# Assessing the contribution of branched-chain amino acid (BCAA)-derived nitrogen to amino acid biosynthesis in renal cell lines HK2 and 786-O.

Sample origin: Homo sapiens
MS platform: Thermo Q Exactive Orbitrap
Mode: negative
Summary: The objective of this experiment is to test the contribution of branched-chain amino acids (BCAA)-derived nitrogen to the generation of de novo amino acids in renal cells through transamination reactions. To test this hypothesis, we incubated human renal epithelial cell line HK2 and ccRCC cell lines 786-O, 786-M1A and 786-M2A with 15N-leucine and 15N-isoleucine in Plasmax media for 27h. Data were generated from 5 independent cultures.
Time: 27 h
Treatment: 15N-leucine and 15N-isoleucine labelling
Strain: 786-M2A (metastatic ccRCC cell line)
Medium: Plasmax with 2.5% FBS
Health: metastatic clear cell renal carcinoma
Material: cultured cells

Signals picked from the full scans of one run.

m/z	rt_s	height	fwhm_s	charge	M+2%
132.037	659	2.0e5	14	-	-
196.070	659	1.4e5	13	-	-
384.970	659	1.3e5	14	-	-
272.054	659	1.1e5	11	-	-
132.016	659	1.0e5	16	-	-
199.134	659	6.8e4	15	-	-
329.107	659	6.3e4	9	-	-
385.969	659	6.1e4	6	-	-
133.043	659	5.4e4	15	-	-
305.995	661	5.6e5	16	-	-
125.900	661	3.9e5	25	-	-
132.014	661	2.6e5	15	-	-
112.040	661	2.4e5	20	-	-
382.550	661	1.8e5	13	2	-
143.915	661	1.3e5	37	-	-
213.017	661	1.0e5	11	-	-
185.081	661	9.6e4	76	-	-
234.158	661	7.9e4	86	-	-
146.050	661	7.0e4	17	-	-
243.098	661	6.7e4	6	-	-
239.129	661	6.5e4	19	-	-
479.063	661	5.6e4	11	-	-
76.970	662	2.8e5	9	-	-
190.018	662	1.4e5	11	-	-
99.926	662	1.1e5	28	-	-
323.047	662	1.1e5	15	-	-
155.071	662	7.4e4	35	-	-
138.019	663	5.6e5	56	-	-
198.954	663	1.7e5	78	-	-
474.146	663	1.2e5	15	1	-
468.128	663	9.7e4	10	-	-
258.920	663	6.3e4	35	-	-
236.953	663	6.0e4	9	-	-
348.053	664	1.3e5	8	-	-
259.976	664	1.2e5	9	-	-
299.968	664	5.5e4	15	-	-
252.884	666	2.4e5	28	-	-
114.936	666	1.2e5	63	-	-
131.035	666	8.5e4	35	-	-
341.108	666	8.3e4	25	-	-
